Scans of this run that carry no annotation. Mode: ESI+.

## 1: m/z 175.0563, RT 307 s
TOP: 129.050 | HIGH: 130.052 | MID: 56.051, 86.062, 175.056 | LOW: 69.072, 70.067, 72.083, 73.030, 88.023, 96.070, 97.010, 102.057, 106.994, 116.072, 119.087, 125.005, 147.115, 151.940, 157.045

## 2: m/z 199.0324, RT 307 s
TOP: 125.005 | HIGH: 106.994, 158.005, 176.016 | MID: 74.098, 97.010, 144.039 | LOW: 55.056, 55.936, 56.966, 69.071, 70.067, 78.999, 83.087, 85.030, 92.988, 93.072, 100.078, 101.109, 127.036, 128.953, 130.010, 135.033, 135.082, 135.947, 146.963, 148.020, 153.958, 158.963, 167.055, 176.060, 176.975, 195.090

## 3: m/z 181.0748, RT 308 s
TOP: 181.075 | MID: 124.042, 124.053, 135.057 | LOW: 55.056, 67.031, 67.056, 69.047, 70.944, 79.056, 81.072, 88.955, 93.072, 95.087, 96.046, 96.058, 107.051, 107.087, 108.046, 108.058, 110.073, 111.970, 116.974, 121.067, 121.103, 129.981, 135.082, 137.084, 138.068, 139.965, 142.063, 157.976, 157.995, 163.053, 163.064, 163.077

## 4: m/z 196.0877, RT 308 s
TOP: 139.072 | HIGH: 138.068 | MID: 111.077 | LOW: 69.047, 70.050, 83.062, 84.066, 110.073, 111.070, 113.966

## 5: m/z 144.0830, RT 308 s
TOP: 144.083 | MID: 98.062, 98.098, 99.046 | LOW: 55.056, 58.067, 62.931, 67.957, 70.067, 71.051, 75.028, 83.881, 84.082, 84.961, 93.038, 93.112, 102.057, 103.056, 116.055, 116.109, 117.072, 117.135, 121.968, 126.057, 126.093, 127.041, 139.032

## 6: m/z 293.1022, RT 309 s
TOP: 132.068, 160.063 | HIGH: 293.102 | MID: 86.062, 114.057 | LOW: 56.051, 60.046, 74.062, 88.041, 102.057, 104.072, 247.096, 263.107

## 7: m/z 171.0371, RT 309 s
TOP: 89.073, 97.009, 148.021 | HIGH: 72.046, 120.026, 130.010 | MID: 55.056, 78.999, 83.087, 148.979 | LOW: 60.988, 69.072, 69.080, 71.931, 72.939, 79.056, 81.072, 88.954, 89.942, 93.072, 102.015, 107.051, 107.087, 107.952, 111.046, 125.004, 125.062, 125.098, 125.963, 126.093, 130.052, 130.968, 135.047, 144.083, 153.094, 171.037

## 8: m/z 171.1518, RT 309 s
TOP: 89.073, 97.010, 148.021, 171.152 | HIGH: 72.046, 120.026, 130.010, 148.979 | MID: 55.056, 78.999, 83.087, 126.093, 130.969 | LOW: 60.988, 69.072, 71.051, 71.931, 72.939, 79.056, 83.051, 84.046, 88.955, 89.942, 93.072, 102.015, 107.051, 107.088, 107.952, 125.098, 125.963, 130.052, 135.046, 144.083, 147.966, 153.093, 154.067

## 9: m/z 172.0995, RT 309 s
TOP: 126.093 | HIGH: 148.979, 172.099 | MID: 70.030, 107.952, 125.963, 130.968 | LOW: 55.056, 57.072, 59.051, 68.051, 70.067, 71.931, 72.046, 72.083, 81.072, 84.046, 89.942, 97.009, 98.098, 108.083

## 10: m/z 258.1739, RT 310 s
TOP: 85.030 | HIGH: 258.173 | MID: 199.099 | LOW: 60.082, 69.072, 97.067, 115.077, 144.083, 144.104, 234.955

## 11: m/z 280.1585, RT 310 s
TOP: 85.030 | HIGH: 280.158 | MID: 60.082 | LOW: 91.056, 108.046, 144.104, 156.050, 198.062, 200.056, 221.084

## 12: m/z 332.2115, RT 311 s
TOP: 332.211 | HIGH: 85.030 | MID: 60.082, 97.103, 125.098, 189.115 | LOW: 55.056, 57.035, 67.056, 67.908, 67.911, 69.035, 69.071, 79.056, 81.072, 83.087, 84.082, 86.098, 93.072, 107.088, 109.103, 122.029, 135.082, 143.109, 144.104, 146.820, 153.093, 171.104, 173.131, 201.126, 211.136, 218.873, 227.130, 273.137, 291.149, 314.281

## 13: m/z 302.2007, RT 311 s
TOP: 302.200 | HIGH: 81.072, 85.030, 99.082, 244.158 | MID: 198.152 | LOW: 56.051, 58.067, 60.082, 67.056, 69.072, 70.067, 78.102, 79.056, 86.098, 93.072, 93.994, 95.087, 103.041, 109.103, 111.094, 112.102, 114.937, 123.083, 130.067, 141.093, 144.104, 145.052, 154.125, 180.140, 182.234, 226.146, 240.967, 243.126, 256.117, 263.982

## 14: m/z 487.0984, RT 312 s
TOP: 304.093, 487.098 | MID: 185.055, 316.093, 320.088, 366.077 | LOW: 94.067, 122.062, 123.070, 138.057, 198.062, 274.082, 289.070, 289.106, 292.092, 301.070, 302.078, 306.109, 317.101, 334.103, 335.112

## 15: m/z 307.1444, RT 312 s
TOP: 307.144 | HIGH: 259.122, 275.118, 290.141 | MID: 139.063, 239.101, 240.084, 243.091, 263.101 | LOW: 91.056, 96.057, 121.053, 123.068, 161.052, 189.080, 200.072, 210.074, 214.069, 215.096, 222.073, 227.096, 228.068, 228.103, 229.075, 233.095, 240.107, 244.099, 247.122, 257.107, 258.091, 260.092, 261.086, 279.096, 281.111, 289.080, 289.134

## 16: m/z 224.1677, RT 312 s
TOP: 224.168 | HIGH: 178.161 | MID: 122.098, 136.114 | LOW: 59.051, 69.072, 86.098, 91.056, 93.072, 94.067, 102.950, 108.083, 109.090, 110.098, 149.134, 153.961, 155.977, 165.057, 177.959, 200.975

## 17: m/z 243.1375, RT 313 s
TOP: 130.052 | HIGH: 84.046 | MID: 69.072, 86.098, 114.093, 129.068, 147.079, 197.131, 226.110, 243.138 | LOW: 81.071, 83.062, 95.088, 97.067, 101.073, 132.104, 140.018, 140.072

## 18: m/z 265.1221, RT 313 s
TOP: 130.052 | HIGH: 84.046 | MID: 91.056, 129.068, 136.078, 147.078 | LOW: 83.062, 101.073, 247.111, 248.095, 265.122

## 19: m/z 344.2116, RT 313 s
TOP: 344.211 | HIGH: 85.030, 95.087 | MID: 60.082, 137.098, 239.131 | LOW: 55.056, 57.035, 67.056, 91.056, 93.072, 109.103, 119.087, 144.104, 147.082, 155.108, 165.093, 267.127, 285.137

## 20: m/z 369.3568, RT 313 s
TOP: 369.356 | MID: 67.056, 81.072, 95.087, 109.103, 135.119, 147.119, 161.135 | LOW: 55.056, 57.072, 69.072, 71.087, 79.056, 83.087, 91.056, 93.072, 97.103, 105.072, 107.087, 111.119, 119.088, 121.103, 123.119, 133.103, 149.134, 163.150, 175.151, 189.167, 201.166, 203.182, 215.182, 229.148, 243.214, 259.246, 287.277, 352.157

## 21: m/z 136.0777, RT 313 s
TOP: 91.056 | HIGH: 136.078 | LOW: 118.067

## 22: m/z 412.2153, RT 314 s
TOP: 104.109, 184.076, 412.215 | HIGH: 86.098 | MID: 60.082, 125.002 | LOW: 67.056, 71.075, 109.103, 229.147, 394.204

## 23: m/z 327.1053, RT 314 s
TOP: 140.018, 208.046 | HIGH: 166.034, 182.029, 285.094, 327.105 | MID: 144.068, 295.079 | LOW: 84.046, 102.057, 108.046, 138.039, 149.008, 176.040, 184.045, 194.030, 225.073, 253.067, 268.067, 309.093

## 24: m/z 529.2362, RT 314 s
TOP: 265.120, 287.104 | MID: 130.052 | LOW: 68.058, 84.046, 91.056, 123.055, 136.077, 152.033, 169.060, 248.093, 270.077

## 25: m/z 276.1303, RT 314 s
TOP: 276.130 | MID: 86.008, 97.012, 132.013, 154.125, 212.113, 230.124, 258.119 | LOW: 56.051, 58.997, 67.056, 69.072, 76.023, 79.056, 81.072, 86.992, 87.028, 88.041, 91.056, 93.072, 95.087, 97.067, 105.002, 107.087, 109.103, 119.087, 135.082, 137.098, 141.075, 151.060, 172.136, 177.076, 195.087, 213.097, 223.082, 259.103

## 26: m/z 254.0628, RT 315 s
TOP: 108.046, 156.014, 254.063 | MID: 68.051, 92.051, 93.059, 99.057, 147.081, 160.089, 188.084 | LOW: 65.040, 79.020, 80.051, 94.067, 107.062, 110.062, 146.073, 148.089, 190.100, 194.041

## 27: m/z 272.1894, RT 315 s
TOP: 85.030, 272.189 | MID: 213.115 | LOW: 60.082, 83.087, 108.046, 111.082, 158.009

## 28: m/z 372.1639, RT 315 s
TOP: 327.105 | HIGH: 140.018, 208.045 | MID: 166.034, 182.029, 285.093 | LOW: 73.030, 84.046, 85.030, 89.061, 108.046, 133.088, 144.067, 149.044, 176.040, 268.068, 295.078, 327.204, 355.200

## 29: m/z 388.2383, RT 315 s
TOP: 388.238 | HIGH: 121.103 | MID: 85.030, 149.098, 167.109 | LOW: 60.082, 67.056, 70.067, 79.056, 81.072, 83.051, 91.056, 93.072, 104.077, 107.051, 107.087, 131.087, 133.025, 144.104, 145.103, 152.072, 163.115, 185.119, 191.109, 209.120, 272.075, 293.141, 311.151, 347.076, 365.086, 370.092

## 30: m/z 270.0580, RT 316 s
TOP: 156.014, 270.058 | HIGH: 108.046 | MID: 68.051, 92.051, 93.059, 115.052 | LOW: 65.040, 79.020, 110.062, 146.073, 147.081, 148.089, 160.089, 174.069, 204.080

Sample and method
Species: Homo sapiens
Study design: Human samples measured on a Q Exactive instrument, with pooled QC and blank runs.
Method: Q Exactive
Dataset: data grenoble-08-06-2020-blabla
Tags: chu
